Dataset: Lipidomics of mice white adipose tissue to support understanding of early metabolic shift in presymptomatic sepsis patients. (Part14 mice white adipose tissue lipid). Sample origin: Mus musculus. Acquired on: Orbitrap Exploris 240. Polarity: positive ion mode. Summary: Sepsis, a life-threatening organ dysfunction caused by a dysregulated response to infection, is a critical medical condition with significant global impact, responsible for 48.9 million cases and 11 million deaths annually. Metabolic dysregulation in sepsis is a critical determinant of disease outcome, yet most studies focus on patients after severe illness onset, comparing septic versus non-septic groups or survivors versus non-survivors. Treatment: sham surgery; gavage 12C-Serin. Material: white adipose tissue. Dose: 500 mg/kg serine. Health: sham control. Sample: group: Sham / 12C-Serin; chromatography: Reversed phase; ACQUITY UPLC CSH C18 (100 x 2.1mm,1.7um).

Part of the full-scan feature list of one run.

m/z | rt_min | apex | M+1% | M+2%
432.238 | 0.75 | 1.7e8 | 27 | 4
460.269 | 0.75 | 1.2e8 | 30 | 5
474.285 | 0.75 | 3.6e7 | 32 | 7
846.442 | 0.75 | 2.0e7 | 54 | 19
281.138 | 0.75 | 1.3e7 | 19 | -
453.167 | 0.75 | 1.1e7 | 20 | -
295.118 | 0.75 | 9.7e6 | - | -
458.254 | 0.75 | 9.2e6 | 37 | -
437.193 | 0.75 | 8.7e6 | 22 | -
397.201 | 0.75 | 8.6e6 | 26 | -
299.121 | 0.75 | 5.2e6 | - | -
516.332 | 0.75 | 3.9e6 | - | -
686.264 | 0.75 | 2.5e6 | - | -
502.316 | 0.76 | 4.0e6 | 39 | -
736.354 | 0.76 | 2.3e6 | - | -
473.264 | 0.76 | 1.8e6 | - | -
514.297 | 0.76 | 1.7e6 | - | -
297.133 | 0.76 | 1.5e6 | - | -
250.119 | 0.78 | 1.6e7 | 11 | -
223.064 | 0.78 | 3.0e6 | - | -
390.219 | 0.83 | 1.9e6 | 27 | -
245.111 | 0.87 | 7.2e6 | 16 | 4
223.064 | 0.88 | 4.2e6 | - | -
470.290 | 0.88 | 3.0e6 | 36 | -
506.267 | 0.89 | 2.7e6 | 30 | 27
433.178 | 0.89 | 2.2e6 | 27 | 31
266.150 | 0.91 | 2.9e6 | 16 | -
210.087 | 0.91 | 2.3e6 | 9 | -
616.463 | 0.93 | 1.5e6 | 32 | 7
572.437 | 0.94 | 1.7e6 | 31 | 11
528.410 | 0.95 | 1.8e6 | 27 | 6
484.384 | 0.97 | 1.8e6 | 25 | 5
440.358 | 0.98 | 1.5e6 | 30 | -
630.479 | 1.04 | 1.6e6 | 34 | 7
586.452 | 1.05 | 1.8e6 | 32 | 7
542.426 | 1.07 | 2.0e6 | 32 | 6
297.082 | 1.08 | 1.7e7 | - | -
223.064 | 1.08 | 1.2e7 | - | -
389.112 | 1.08 | 9.1e6 | 30 | 18
299.062 | 1.08 | 7.1e6 | 21 | 13
371.101 | 1.08 | 5.2e6 | 34 | 15
411.094 | 1.08 | 3.6e6 | 32 | 19
298.082 | 1.08 | 3.2e6 | - | -
520.340 | 1.08 | 3.2e6 | 30 | 5
427.068 | 1.08 | 2.7e6 | 32 | 26
281.051 | 1.08 | 2.2e6 | - | -
299.078 | 1.08 | 2.0e6 | 14 | 5
225.043 | 1.08 | 2.0e6 | - | -
224.062 | 1.08 | 1.4e6 | 8 | 6
434.170 | 1.09 | 2.6e6 | 37 | 21
498.400 | 1.09 | 2.1e6 | 25 | 6
454.374 | 1.11 | 1.8e6 | 25 | -
410.348 | 1.15 | 1.5e6 | 25 | -
330.337 | 1.31 | 2.9e6 | 21 | 2
370.295 | 1.32 | 1.5e6 | 24 | -
293.248 | 1.33 | 2.5e6 | 20 | -
277.216 | 1.34 | 1.6e6 | 21 | -
496.340 | 1.37 | 1.7e6 | 28 | 5
309.242 | 1.39 | 3.8e6 | 20 | 2
463.131 | 1.43 | 6.3e7 | 40 | 25
371.101 | 1.43 | 3.3e7 | 32 | 18
297.082 | 1.43 | 2.8e7 | - | -
445.120 | 1.43 | 2.4e7 | 40 | 24
223.064 | 1.43 | 2.3e7 | - | -
508.188 | 1.43 | 2.2e7 | 43 | 24
529.399 | 1.43 | 1.7e7 | 30 | 6
480.157 | 1.43 | 1.3e7 | 39 | 27
299.062 | 1.43 | 1.2e7 | - | -
485.112 | 1.43 | 6.9e6 | 42 | 21
501.086 | 1.43 | 6.2e6 | 39 | 33
298.082 | 1.43 | 5.8e6 | - | -
355.070 | 1.43 | 4.1e6 | 30 | 23
299.078 | 1.43 | 3.7e6 | 19 | 5
224.062 | 1.43 | 3.2e6 | 9 | 8
225.043 | 1.43 | 3.0e6 | - | -
522.204 | 1.43 | 2.9e6 | 46 | 23
202.078 | 1.43 | 2.6e6 | 13 | -
225.060 | 1.43 | 2.3e6 | - | -
300.061 | 1.43 | 2.2e6 | - | -
467.125 | 1.43 | 1.6e6 | 26 | -
281.051 | 1.44 | 3.3e6 | 16 | 13
301.058 | 1.44 | 1.5e6 | 17 | -
604.363 | 1.45 | 6.3e6 | 41 | 11
531.274 | 1.45 | 3.3e6 | 30 | 12
256.300 | 1.45 | 2.4e6 | 22 | -
548.301 | 1.45 | 1.6e6 | 39 | -
654.332 | 1.58 | 2.8e6 | 35 | 8
382.368 | 1.84 | 2.8e6 | 27 | 4
358.368 | 1.85 | 3.2e6 | 23 | 3
524.371 | 1.94 | 1.6e6 | 31 | 6
554.176 | 2.02 | 1.9e8 | 51 | 34
371.101 | 2.02 | 1.6e8 | 31 | 17
537.149 | 2.02 | 4.7e7 | 47 | 32
355.070 | 2.02 | 1.3e7 | 23 | 16
575.105 | 2.02 | 6.6e6 | 53 | 43
298.347 | 2.02 | 4.5e6 | 21 | -
559.131 | 2.02 | 4.4e6 | - | -
597.224 | 2.02 | 3.3e6 | 50 | 26
560.132 | 2.02 | 2.7e6 | - | -
297.082 | 2.02 | 2.4e6 | 19 | 15
